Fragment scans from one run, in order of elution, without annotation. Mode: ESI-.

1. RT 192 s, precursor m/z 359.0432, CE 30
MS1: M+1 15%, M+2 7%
67.030: 0.01
74.105: 0.01
80.965: 0.03
145.098: 0.03
169.123: 0.01
183.055: 0.08
213.114: 0.02
234.066: 0.06
250.062: 0.08
277.033: 0.02
277.073: 1.00
278.076: 0.02
299.197: 0.01
313.049: 0.20

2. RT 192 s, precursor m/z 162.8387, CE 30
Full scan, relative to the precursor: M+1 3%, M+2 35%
44.998: 0.01
59.014: 0.01
79.957: 0.03
91.055: 0.01
119.050: 0.02
119.904: 0.01
162.839: 1.00

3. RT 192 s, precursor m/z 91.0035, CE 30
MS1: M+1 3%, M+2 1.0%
44.998: 1.00

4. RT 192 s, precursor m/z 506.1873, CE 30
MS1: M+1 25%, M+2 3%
61.988: 1.00
77.890: 0.03
101.025: 0.04
443.191: 0.42

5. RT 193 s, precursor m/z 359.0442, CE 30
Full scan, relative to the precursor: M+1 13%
80.965: 0.02
165.081: 0.02
183.057: 0.06
206.982: 0.02
234.069: 0.05
250.062: 0.06
256.001: 0.02
277.033: 0.03
277.043: 0.02
277.073: 1.00
277.111: 0.04
301.703: 0.02
313.047: 0.06

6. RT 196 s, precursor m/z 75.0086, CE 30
72.993: 0.01
75.009: 1.00

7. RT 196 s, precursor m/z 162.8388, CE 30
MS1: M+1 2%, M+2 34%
54.912: 0.01
59.014: 0.02
73.029: 0.01
79.957: 0.03
91.055: 0.02
119.050: 0.02
162.839: 1.00

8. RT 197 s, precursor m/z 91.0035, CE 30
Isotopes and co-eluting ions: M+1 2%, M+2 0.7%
44.998: 1.00

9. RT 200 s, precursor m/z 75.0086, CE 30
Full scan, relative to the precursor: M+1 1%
72.993: 0.01
75.009: 1.00

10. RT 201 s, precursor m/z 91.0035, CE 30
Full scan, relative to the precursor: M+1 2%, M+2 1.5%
44.998: 1.00

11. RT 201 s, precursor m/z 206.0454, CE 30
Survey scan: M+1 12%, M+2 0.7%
161.045: 0.03
162.056: 0.20
163.059: 1.00
164.061: 0.01
189.038: 0.08
206.046: 0.02

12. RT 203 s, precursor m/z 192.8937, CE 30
44.998: 0.13
58.895: 0.02
66.094: 0.02
70.964: 0.02
79.958: 0.02
80.965: 1.00
96.960: 0.44
102.934: 0.09
112.937: 0.47
128.933: 0.03
145.850: 0.02
178.028: 0.03
192.894: 0.06

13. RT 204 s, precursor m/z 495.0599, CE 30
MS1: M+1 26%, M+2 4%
415.102: 1.00
416.106: 0.04
495.060: 0.07

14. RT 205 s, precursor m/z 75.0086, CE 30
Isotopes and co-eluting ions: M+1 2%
72.993: 0.02
75.009: 1.00

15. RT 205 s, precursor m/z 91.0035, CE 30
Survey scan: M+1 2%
44.998: 1.00

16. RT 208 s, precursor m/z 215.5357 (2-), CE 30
50.118: 0.02
73.030: 0.02
79.957: 0.32
80.965: 1.00
125.873: 0.09
127.870: 0.02
132.573: 0.02
135.045: 0.11
168.887: 0.05
186.897: 0.03
197.118: 0.03
227.304: 0.02
335.023: 0.04
350.051: 0.03
350.105: 0.95
350.161: 0.04
351.109: 0.16

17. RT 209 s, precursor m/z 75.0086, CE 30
72.993: 0.01
75.009: 1.00

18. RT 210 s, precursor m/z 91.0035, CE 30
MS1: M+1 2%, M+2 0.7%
44.998: 1.00

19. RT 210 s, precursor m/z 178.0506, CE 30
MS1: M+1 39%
56.014: 0.02
59.014: 0.04
71.014: 0.02
79.957: 0.01
89.024: 0.03
132.045: 0.02
134.038: 0.03
134.061: 1.00
134.988: 0.01
135.064: 0.01
178.051: 0.94

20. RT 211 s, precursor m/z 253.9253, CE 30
79.957: 0.06
80.965: 0.43
130.067: 0.03
165.093: 0.02
173.969: 1.00
189.963: 0.02
205.889: 0.02
210.022: 0.03
253.924: 0.01

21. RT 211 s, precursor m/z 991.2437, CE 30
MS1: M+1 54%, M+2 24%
128.035: 0.01
143.046: 0.04
160.007: 0.03
177.033: 0.01
227.067: 0.02
239.067: 0.02
296.088: 0.13
314.099: 0.15
330.076: 0.06
348.086: 1.00
349.089: 0.02

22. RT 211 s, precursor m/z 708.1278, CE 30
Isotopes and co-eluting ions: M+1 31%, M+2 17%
79.957: 0.01
80.965: 0.04
212.002: 1.00
213.005: 0.03
348.086: 0.02

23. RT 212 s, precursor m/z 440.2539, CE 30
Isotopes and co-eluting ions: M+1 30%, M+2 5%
55.045: 0.11
80.965: 0.16
108.977: 0.10
114.056: 0.73
130.062: 0.96
131.065: 0.11
147.045: 0.14
186.162: 0.14
197.920: 0.09
292.203: 0.60
293.207: 0.52
334.214: 0.63
335.217: 1.00
397.262: 0.19
440.253: 0.77

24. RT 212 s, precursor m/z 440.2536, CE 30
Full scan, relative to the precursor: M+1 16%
80.965: 0.02
93.035: 0.01
114.056: 0.18
130.062: 0.31
140.071: 0.02
145.029: 0.03
146.033: 0.03
147.046: 0.01
186.162: 0.02
194.118: 0.02
227.142: 0.02
228.172: 0.02
277.307: 0.01
281.198: 0.04
282.218: 0.01
292.202: 0.20
293.206: 0.02
325.187: 0.01
334.213: 0.28
346.213: 0.03
396.262: 0.05
440.252: 1.00

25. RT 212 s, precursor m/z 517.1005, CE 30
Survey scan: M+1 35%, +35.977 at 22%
80.965: 0.05
239.066: 0.06
280.089: 0.06
292.092: 0.05
295.036: 0.04
310.043: 0.04
316.166: 0.06
333.174: 0.03
336.080: 0.11
370.068: 1.00
383.392: 0.03
436.221: 0.16
437.228: 0.10
477.461: 0.03
478.234: 0.03

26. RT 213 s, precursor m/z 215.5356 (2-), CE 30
59.014: 0.04
73.030: 0.04
74.025: 0.05
79.957: 0.28
80.965: 1.00
81.954: 0.02
82.961: 0.02
125.874: 0.02
130.088: 0.02
144.046: 0.02
153.092: 0.03
154.087: 0.02
155.072: 0.02
171.102: 0.03
172.098: 0.06
197.082: 0.03
215.534: 0.03
335.023: 0.04
340.789: 0.02
350.056: 0.03
350.106: 0.85
351.110: 0.17

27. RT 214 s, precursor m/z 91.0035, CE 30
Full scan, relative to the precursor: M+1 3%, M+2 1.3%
44.998: 1.00

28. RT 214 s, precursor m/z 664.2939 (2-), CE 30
161.045: 0.06
179.056: 0.05
221.066: 0.06
263.078: 0.04
494.242: 0.13
494.746: 0.04
551.259: 0.03
560.264: 1.00
560.766: 0.52
561.267: 0.07
641.290: 0.62
641.792: 0.36
642.292: 0.07
941.467: 0.04
971.485: 0.02
989.492: 0.20
990.500: 0.07
1103.531: 0.06
1104.531: 0.03
1121.536: 0.47
1122.540: 0.23
1123.543: 0.02

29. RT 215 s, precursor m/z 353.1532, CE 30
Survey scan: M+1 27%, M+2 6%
79.957: 0.19
80.965: 0.24
86.025: 0.32
96.959: 0.08
120.012: 0.75
137.025: 0.08
162.839: 0.27
232.133: 0.52
266.121: 1.00
273.076: 0.72

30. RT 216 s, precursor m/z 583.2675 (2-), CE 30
131.035: 0.07
135.536: 0.02
143.035: 0.02
161.046: 0.07
230.398: 0.02
375.141: 0.03
413.219: 0.05
427.976: 0.05
479.238: 1.00
479.740: 0.54
480.244: 0.05
560.264: 0.60
560.765: 0.38
561.266: 0.03
827.442: 0.13
828.444: 0.08
941.476: 0.08
942.469: 0.04
959.483: 0.65
960.483: 0.27
1121.537: 0.06
1122.531: 0.04

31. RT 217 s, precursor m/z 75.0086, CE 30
72.993: 0.01
75.009: 1.00

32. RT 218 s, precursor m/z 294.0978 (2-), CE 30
75.388: 0.02
79.957: 0.10
80.965: 0.13
82.029: 0.02
85.029: 0.07
85.543: 0.02
96.960: 0.02
100.040: 0.08
101.024: 0.08
124.007: 0.03
129.019: 1.00
147.045: 0.03
164.071: 0.81
214.088: 0.03
227.295: 0.03
227.321: 0.03
232.097: 0.06
250.109: 0.05
276.087: 0.42
294.098: 0.27
454.842: 0.02
508.236: 0.11

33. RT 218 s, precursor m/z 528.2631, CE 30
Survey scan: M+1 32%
61.988: 0.01
78.039: 0.01
114.056: 0.01
260.140: 0.01
327.132: 0.01
344.981: 0.01
528.263: 1.00

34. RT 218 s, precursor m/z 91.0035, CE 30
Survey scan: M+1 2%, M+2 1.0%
44.998: 1.00

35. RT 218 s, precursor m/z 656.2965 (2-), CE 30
159.029: 0.03
161.045: 0.12
179.056: 0.04
221.066: 0.05
263.077: 0.02
486.246: 0.02
552.267: 0.28
552.768: 0.15
633.293: 0.33
633.794: 0.20
634.296: 0.02
763.424: 0.02
925.480: 0.02
973.499: 0.14
974.502: 0.06
1087.530: 0.09
1088.533: 0.04
1105.540: 1.00
1106.543: 0.50
1107.544: 0.04
1267.594: 0.13
1268.596: 0.08

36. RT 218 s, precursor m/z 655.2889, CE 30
71.014: 0.55
73.029: 0.23
83.014: 0.08
85.029: 0.47
89.024: 0.18
95.014: 0.07
99.009: 0.08
101.024: 1.00
113.024: 0.53
119.035: 0.08
122.842: 0.10
131.035: 0.27
139.003: 0.07
143.035: 0.06
159.030: 0.10
161.045: 0.34
179.056: 0.17
221.066: 0.26
263.077: 0.11
486.247: 0.09
552.267: 0.62
633.293: 0.32

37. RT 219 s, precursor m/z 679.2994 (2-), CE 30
161.045: 0.15
179.056: 0.03
221.067: 0.04
273.124: 0.03
317.112: 0.05
335.124: 0.13
552.268: 0.39
552.769: 0.19
633.293: 0.88
633.794: 0.55
634.297: 0.06
925.484: 0.02
973.500: 0.09
974.503: 0.05
1087.527: 0.08
1088.534: 0.04
1105.541: 1.00
1106.543: 0.49
1107.545: 0.04
1267.594: 0.16
1268.600: 0.17
1269.612: 0.03

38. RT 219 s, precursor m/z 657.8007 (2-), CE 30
161.045: 0.14
179.056: 0.04
221.066: 0.06
552.769: 0.16
553.270: 0.29
553.771: 0.09
633.795: 0.12
634.297: 0.41
634.798: 0.13
973.501: 0.04
974.505: 0.11
975.505: 0.13
1088.536: 0.06
1089.537: 0.10
1105.542: 0.13
1106.544: 0.60
1107.547: 1.00
1108.549: 0.29
1109.548: 0.06
1268.597: 0.05
1269.600: 0.17
1270.600: 0.05

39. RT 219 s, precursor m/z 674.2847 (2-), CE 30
159.030: 0.04
161.045: 0.14
179.057: 0.03
221.067: 0.03
227.313: 0.03
552.267: 0.40
552.768: 0.17
553.272: 0.02
633.293: 0.90
633.794: 0.55
634.293: 0.07
763.428: 0.02
925.469: 0.03
973.499: 0.10
974.492: 0.03
1087.543: 0.07
1088.531: 0.04
1105.542: 1.00
1106.544: 0.44
1107.546: 0.06
1267.591: 0.22
1268.598: 0.13

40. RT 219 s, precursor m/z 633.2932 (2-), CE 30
139.003: 0.02
143.035: 0.02
159.030: 0.03
161.045: 0.11
179.056: 0.04
221.066: 0.06
263.077: 0.04
486.245: 0.02
552.267: 0.22
552.768: 0.12
633.294: 0.15
745.412: 0.02
763.427: 0.02
973.500: 0.19
974.501: 0.09
1059.534: 0.05
1060.533: 0.02
1087.530: 0.09
1088.533: 0.05
1105.541: 1.00
1106.544: 0.50
1107.542: 0.06

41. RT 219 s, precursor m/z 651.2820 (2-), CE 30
139.004: 0.02
140.849: 0.04
140.960: 0.02
161.046: 0.02
179.056: 0.03
221.067: 0.03
263.077: 0.02
552.269: 0.04
552.771: 0.02
561.766: 0.02
633.294: 0.04
633.794: 0.02
907.457: 0.02
925.478: 0.03
1043.536: 0.02
1105.541: 0.10
1106.543: 0.05
1249.586: 0.04
1267.594: 1.00
1268.597: 0.56
1268.983: 0.02
1269.600: 0.04

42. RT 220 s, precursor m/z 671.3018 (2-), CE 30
159.030: 0.03
161.045: 0.15
544.269: 0.37
544.771: 0.20
545.269: 0.03
616.292: 0.03
625.296: 0.94
625.797: 0.55
626.298: 0.06
925.475: 0.03
957.505: 0.09
958.509: 0.05
1071.537: 0.08
1072.535: 0.04
1089.546: 1.00
1090.549: 0.54
1091.548: 0.05
1251.600: 0.19
1252.603: 0.10
1253.618: 0.02
1267.590: 0.03
1268.599: 0.06

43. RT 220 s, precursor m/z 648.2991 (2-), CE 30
143.034: 0.02
159.029: 0.03
161.045: 0.10
163.061: 0.02
190.051: 0.02
205.072: 0.01
544.270: 0.31
544.771: 0.15
625.296: 0.33
625.798: 0.22
763.430: 0.02
925.478: 0.02
957.505: 0.14
958.509: 0.07
1027.540: 0.02
1071.538: 0.08
1072.536: 0.04
1089.546: 1.00
1090.548: 0.52
1091.548: 0.03
1251.598: 0.15
1252.601: 0.09

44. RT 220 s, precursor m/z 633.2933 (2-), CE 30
159.029: 0.03
161.045: 0.15
179.056: 0.05
221.066: 0.07
263.077: 0.03
529.266: 0.04
552.267: 0.21
552.768: 0.13
553.272: 0.05
610.290: 0.04
633.294: 0.17
763.429: 0.03
973.499: 0.20
974.504: 0.11
975.497: 0.04
1059.534: 0.11
1060.543: 0.07
1087.528: 0.10
1088.534: 0.06
1105.542: 1.00
1106.543: 0.62
1107.544: 0.20

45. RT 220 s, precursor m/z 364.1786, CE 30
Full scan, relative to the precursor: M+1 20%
59.002: 0.01
61.988: 0.01
80.965: 0.01
154.062: 0.01
190.143: 0.01
256.119: 0.01
285.123: 0.03
364.179: 1.00

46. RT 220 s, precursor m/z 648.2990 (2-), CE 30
159.029: 0.03
161.045: 0.13
544.269: 0.14
544.771: 0.28
545.273: 0.10
625.296: 0.11
625.797: 0.37
626.298: 0.17
626.801: 0.04
957.504: 0.10
958.506: 0.14
959.503: 0.04
1071.539: 0.04
1072.538: 0.07
1073.536: 0.04
1089.546: 0.52
1090.549: 1.00
1091.550: 0.40
1092.552: 0.08
1251.607: 0.06
1252.601: 0.17
1253.598: 0.07

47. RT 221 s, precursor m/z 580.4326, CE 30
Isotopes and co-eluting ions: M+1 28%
80.965: 0.71
129.018: 0.71
152.997: 0.96
201.968: 0.65
206.005: 0.80
445.103: 0.70
502.547: 0.69
538.357: 1.00

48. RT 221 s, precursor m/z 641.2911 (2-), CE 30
139.003: 0.02
159.030: 0.03
161.045: 0.11
179.056: 0.01
221.067: 0.02
537.262: 0.28
537.763: 0.15
552.271: 0.02
618.288: 0.41
618.789: 0.28
619.291: 0.02
925.480: 0.02
943.488: 0.15
944.493: 0.06
1057.517: 0.09
1058.510: 0.04
1075.531: 1.00
1076.534: 0.49
1076.836: 0.02
1077.539: 0.04
1237.584: 0.15
1238.589: 0.09

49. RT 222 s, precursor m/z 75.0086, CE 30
72.993: 0.01
75.009: 1.00

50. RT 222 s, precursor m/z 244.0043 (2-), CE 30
56.571: 0.02
61.878: 0.02
79.957: 0.38
80.965: 0.12
82.961: 0.03
100.953: 0.02
130.087: 0.13
132.837: 0.02
162.925: 0.02
164.048: 0.02
199.704: 0.02
204.026: 1.00
204.050: 0.04
204.528: 0.22
214.051: 0.03
244.004: 0.90
368.126: 0.03
408.052: 0.14
409.057: 0.05

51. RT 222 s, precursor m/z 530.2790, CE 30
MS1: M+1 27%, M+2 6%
58.921: 0.04
530.277: 1.00

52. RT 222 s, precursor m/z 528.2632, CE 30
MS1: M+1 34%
58.697: 0.04
80.965: 0.01
154.062: 0.01
528.263: 1.00

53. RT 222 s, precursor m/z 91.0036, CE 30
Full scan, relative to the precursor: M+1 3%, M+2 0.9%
44.998: 1.00

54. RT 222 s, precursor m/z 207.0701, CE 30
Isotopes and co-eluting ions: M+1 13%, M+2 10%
59.014: 0.04
73.029: 0.04
79.957: 0.02
80.965: 1.00
101.941: 0.02
127.870: 0.01
133.050: 0.02
147.045: 0.15
161.045: 0.11
162.982: 0.02
163.076: 0.04
163.846: 0.01
164.071: 0.01
165.075: 0.02
168.015: 0.01
189.055: 0.01
207.067: 0.11

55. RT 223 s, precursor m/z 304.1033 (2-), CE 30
66.072: 0.19
79.957: 0.90
80.965: 1.00
96.960: 0.56
176.018: 0.31
241.107: 0.78
258.028: 0.20
312.516: 0.23
394.436: 0.20
396.329: 0.21

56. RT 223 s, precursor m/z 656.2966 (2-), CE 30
161.045: 0.26
529.265: 0.37
529.767: 0.18
552.268: 0.15
552.771: 0.09
610.291: 1.00
610.792: 0.58
632.806: 0.18
633.297: 0.31
633.796: 0.22
927.493: 0.09
973.502: 0.11
1041.527: 0.09
1059.536: 0.96
1060.538: 0.51
1104.567: 0.16
1105.544: 0.71
1106.545: 0.32
1221.589: 0.21
1222.589: 0.15
1267.601: 0.14
1268.603: 0.08

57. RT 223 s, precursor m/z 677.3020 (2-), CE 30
161.046: 0.04
179.056: 0.04
221.066: 0.10
552.266: 0.07
552.773: 0.04
602.299: 0.06
633.292: 0.09
633.795: 0.05
967.490: 0.05
973.498: 0.04
1043.543: 0.06
1105.534: 0.10
1106.553: 0.05
1147.554: 0.12
1148.555: 0.05
1205.598: 0.04
1249.587: 0.07
1250.584: 0.05
1291.600: 0.06
1309.604: 1.00
1310.606: 0.65
1311.598: 0.06

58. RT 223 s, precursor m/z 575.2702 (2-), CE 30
131.035: 0.04
143.035: 0.01
159.030: 0.03
161.045: 0.11
471.241: 0.23
471.742: 0.10
552.267: 0.32
552.768: 0.17
811.447: 0.11
812.449: 0.04
925.479: 0.06
926.481: 0.03
942.498: 0.01
943.487: 1.00
944.490: 0.46
945.492: 0.02
1105.541: 0.21
1106.544: 0.12

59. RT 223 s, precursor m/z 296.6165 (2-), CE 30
66.934: 0.01
75.614: 0.01
79.957: 0.02
80.965: 0.03
96.960: 0.05
100.504: 0.01
114.297: 0.01
168.103: 0.01
191.145: 0.01
227.317: 0.01
235.171: 0.01
253.147: 0.01
279.158: 0.01
296.616: 1.00
348.650: 0.01
383.045: 0.01
450.435: 0.01
496.272: 0.02
497.268: 0.01
512.259: 0.01

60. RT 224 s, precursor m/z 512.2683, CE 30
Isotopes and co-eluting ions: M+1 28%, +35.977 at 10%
56.920: 0.04
80.965: 0.01
512.268: 1.00

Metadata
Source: Mus musculus
Acquired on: Thermo Orbitrap Exploris 120
Study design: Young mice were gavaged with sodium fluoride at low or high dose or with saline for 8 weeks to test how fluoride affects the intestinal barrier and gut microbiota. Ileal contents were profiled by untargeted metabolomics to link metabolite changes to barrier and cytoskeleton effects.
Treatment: saline control (gavage)
Time: 8 weeks
Dose: 0 mg/kg
Extract: 80% methanol-water
Material: ileal contents
Strain: C57BL/6J
Project: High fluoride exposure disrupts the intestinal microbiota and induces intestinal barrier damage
